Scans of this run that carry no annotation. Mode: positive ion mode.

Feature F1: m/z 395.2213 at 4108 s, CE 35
(143.089 13)
(171.044 12)
(181.109 12)
(191.916 14)
(205.012 14)
(223.120 20)
(227.175 32)
(236.960 21)
(247.147 12)
(284.724 12)
(309.263 11)
(319.326 21)
(336.381 17)
(359.404 35)
(377.407 1000)
(385.419 19)
(386.267 17)

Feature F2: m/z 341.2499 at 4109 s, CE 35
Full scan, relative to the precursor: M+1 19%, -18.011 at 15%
(121.017 34)
(135.055 42)
(147.006 26)
(149.189 36)
(157.142 14)
(161.115 18)
(175.062 11)
(187.085 14)
(203.193 18)
(217.102 11)
(245.188 23)
(247.295 51)
(299.740 21)
(305.271 25)
(323.254 1000)

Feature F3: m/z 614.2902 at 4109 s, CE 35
(445.243 394)
(499.383 289)
(527.291 533)
(528.721 273)
(539.474 395)
(549.671 265)
(550.725 675)
(567.939 450)
(568.920 492)
(584.883 691)
(591.157 632)
(592.405 828)
(595.354 391)
(596.346 1000)
(597.305 495)
(599.286 271)
(600.966 437)
(605.162 531)

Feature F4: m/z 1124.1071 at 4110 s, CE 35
(877.903 260)
(879.270 208)
(881.374 115)
(892.114 479)
(992.116 371)
(1038.258 99)
(1062.670 128)
(1105.917 1000)

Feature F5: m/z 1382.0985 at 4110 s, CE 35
(1224.490 1000)

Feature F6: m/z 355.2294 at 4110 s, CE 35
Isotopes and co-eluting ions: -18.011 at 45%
(225.175 10)
(227.203 14)
(231.271 12)
(243.178 30)
(253.212 20)
(261.263 36)
(267.123 44)
(295.323 13)
(313.733 290)
(319.314 68)
(325.854 23)
(337.270 1000)
(338.231 12)

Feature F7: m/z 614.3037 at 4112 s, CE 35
(231.150 106)
(342.114 83)
(345.359 149)
(353.417 122)
(409.067 157)
(428.171 79)
(516.377 105)
(518.296 189)
(528.767 83)
(539.313 203)
(553.497 82)
(567.677 122)
(568.751 126)
(572.904 81)
(593.097 123)
(595.503 1000)
(596.384 311)
(597.047 123)

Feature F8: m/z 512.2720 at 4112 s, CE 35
(185.089 252)
(208.992 266)
(395.318 236)
(418.389 239)
(421.919 196)
(437.106 661)
(437.826 204)
(450.896 206)
(455.657 410)
(465.414 422)
(468.208 476)
(470.915 396)
(476.442 960)
(481.578 271)
(493.942 1000)
(494.555 949)
(495.333 344)
(499.387 487)

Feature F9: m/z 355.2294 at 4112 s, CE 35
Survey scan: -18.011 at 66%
(145.003 13)
(147.162 18)
(175.175 15)
(184.963 16)
(189.017 21)
(197.145 13)
(225.229 16)
(243.112 25)
(253.209 18)
(260.992 17)
(266.932 74)
(308.924 30)
(310.250 23)
(313.740 303)
(326.394 122)
(331.004 22)
(331.665 25)
(337.280 1000)

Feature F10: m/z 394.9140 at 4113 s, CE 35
(183.219 22)
(205.215 17)
(237.246 11)
(297.187 18)
(301.228 26)
(307.211 12)
(311.345 14)
(323.072 16)
(333.056 19)
(335.417 12)
(337.192 16)
(349.426 18)
(353.139 14)
(354.086 21)
(366.412 15)
(376.318 202)
(377.303 1000)
(378.329 16)

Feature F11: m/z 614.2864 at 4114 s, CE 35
(309.944 111)
(347.411 117)
(361.061 175)
(396.470 114)
(412.028 112)
(439.389 151)
(440.349 117)
(541.186 117)
(554.417 150)
(560.801 169)
(567.785 155)
(568.682 108)
(573.356 380)
(589.890 119)
(592.747 163)
(595.435 522)
(596.381 1000)
(604.922 502)

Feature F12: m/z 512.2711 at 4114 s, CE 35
(199.209 93)
(233.989 121)
(271.305 130)
(382.453 76)
(402.745 84)
(414.393 58)
(423.681 189)
(438.283 283)
(450.065 69)
(452.437 55)
(455.070 137)
(459.170 72)
(468.476 359)
(469.222 52)
(470.947 361)
(493.910 1000)
(494.924 272)
(500.405 133)

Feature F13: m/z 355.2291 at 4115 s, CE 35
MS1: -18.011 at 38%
(161.162 10)
(189.159 15)
(223.137 20)
(225.138 13)
(241.181 19)
(267.080 19)
(269.295 31)
(297.161 11)
(308.873 24)
(312.356 10)
(313.271 49)
(313.957 295)
(318.985 57)
(326.405 92)
(330.961 26)
(337.262 1000)
(338.296 15)
(346.344 14)

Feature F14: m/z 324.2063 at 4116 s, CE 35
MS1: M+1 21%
(212.118 30)
(268.164 1000)

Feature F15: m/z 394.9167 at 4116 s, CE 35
(240.293 12)
(264.173 30)
(279.110 12)
(282.242 20)
(293.180 24)
(307.317 14)
(322.172 12)
(335.252 18)
(337.258 30)
(341.388 23)
(348.430 12)
(349.210 32)
(352.379 14)
(353.198 16)
(353.830 13)
(362.751 31)
(376.425 280)
(377.295 1000)

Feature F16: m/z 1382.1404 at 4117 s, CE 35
(1262.445 364)
(1289.653 1000)
(1309.491 109)
(1363.319 453)

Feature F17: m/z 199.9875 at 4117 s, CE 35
(81.952 12)
(82.981 21)
(84.075 12)
(86.046 13)
(94.008 12)
(95.027 17)
(96.069 15)
(97.042 23)
(97.913 18)
(108.131 20)
(110.091 13)
(111.077 11)
(120.971 11)
(121.891 16)
(125.022 11)
(158.927 1000)
(181.049 17)
(182.093 34)

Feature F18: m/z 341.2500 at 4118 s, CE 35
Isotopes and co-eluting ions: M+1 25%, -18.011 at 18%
(121.005 11)
(247.298 12)
(307.384 27)
(325.258 1000)

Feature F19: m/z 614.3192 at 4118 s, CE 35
(202.248 160)
(304.061 167)
(361.139 170)
(472.991 220)
(483.245 241)
(523.546 192)
(533.763 203)
(539.356 188)
(552.611 307)
(567.850 183)
(572.945 509)
(576.647 243)
(577.709 200)
(578.385 253)
(583.630 248)
(595.550 1000)
(596.670 629)
(597.976 228)

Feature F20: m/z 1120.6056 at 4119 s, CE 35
(643.372 62)
(877.996 299)
(1035.874 402)
(1093.149 173)
(1097.264 351)
(1102.079 1000)
(1102.739 68)
(1106.833 323)

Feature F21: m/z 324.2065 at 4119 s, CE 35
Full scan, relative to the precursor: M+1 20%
(95.096 19)
(109.080 18)
(122.993 18)
(149.038 22)
(168.902 14)
(182.925 26)
(211.087 14)
(212.062 25)
(225.163 22)
(247.243 73)
(251.268 16)
(267.110 14)
(268.130 768)
(269.134 1000)
(283.272 16)
(284.022 15)
(297.284 14)
(307.285 189)

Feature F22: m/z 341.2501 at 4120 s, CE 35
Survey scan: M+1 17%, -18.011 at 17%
(247.213 18)
(307.351 29)
(325.202 1000)

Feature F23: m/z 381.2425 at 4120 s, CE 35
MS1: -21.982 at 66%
(211.100 23)
(215.222 50)
(227.048 23)
(239.263 19)
(267.123 36)
(293.056 24)
(296.702 18)
(300.235 21)
(323.118 65)
(335.113 20)
(338.834 26)
(340.029 39)
(347.689 21)
(350.992 49)
(360.201 21)
(363.228 1000)
(364.288 52)
(372.184 19)

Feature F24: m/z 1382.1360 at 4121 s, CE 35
(1373.101 1000)

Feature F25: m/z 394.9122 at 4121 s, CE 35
(161.212 12)
(179.013 15)
(180.121 21)
(237.159 19)
(241.085 11)
(277.314 13)
(294.785 13)
(307.321 13)
(319.236 11)
(321.359 17)
(335.119 14)
(337.273 48)
(348.376 18)
(353.122 11)
(365.156 10)
(377.449 1000)
(378.659 12)
(385.386 22)

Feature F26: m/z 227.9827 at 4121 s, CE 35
(95.101 18)
(115.978 18)
(116.926 13)
(130.054 18)
(150.896 17)
(169.132 16)
(171.033 15)
(184.075 16)
(186.956 1000)
(191.210 20)
(192.030 21)
(193.140 15)
(197.096 13)
(207.079 69)
(209.054 14)
(210.083 72)
(212.241 19)
(215.835 39)

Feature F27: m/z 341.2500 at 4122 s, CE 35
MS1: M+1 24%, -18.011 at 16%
(247.244 11)
(307.309 32)
(325.211 1000)
(325.920 11)

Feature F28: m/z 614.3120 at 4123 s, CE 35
(367.269 352)
(378.425 431)
(379.994 520)
(475.490 277)
(482.721 261)
(553.533 523)
(561.813 290)
(568.190 277)
(575.952 479)
(578.502 326)
(585.018 492)
(586.316 275)
(591.518 244)
(595.507 1000)
(596.138 787)
(597.065 556)
(597.837 281)
(605.134 690)

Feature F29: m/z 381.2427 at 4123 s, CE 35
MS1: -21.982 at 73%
(183.025 18)
(223.178 29)
(249.147 18)
(251.038 45)
(293.325 20)
(307.199 26)
(321.077 42)
(323.268 37)
(335.188 31)
(337.102 21)
(338.973 20)
(339.915 78)
(351.143 21)
(357.234 25)
(361.055 20)
(363.345 1000)
(364.378 17)
(371.831 19)

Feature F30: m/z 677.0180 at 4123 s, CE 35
(240.073 300)
(292.729 498)
(412.975 329)
(485.417 534)
(495.053 346)
(506.892 286)
(577.208 329)
(615.729 287)
(618.620 287)
(619.435 582)
(630.550 772)
(640.298 432)
(643.303 492)
(645.351 463)
(658.313 1000)
(659.509 289)
(668.135 366)
(675.194 335)

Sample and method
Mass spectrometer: LTQ-FT (Thermo Fisher Scientific)
Sample: blank or medium control
Study: LC-MS analysis of parsley
Repository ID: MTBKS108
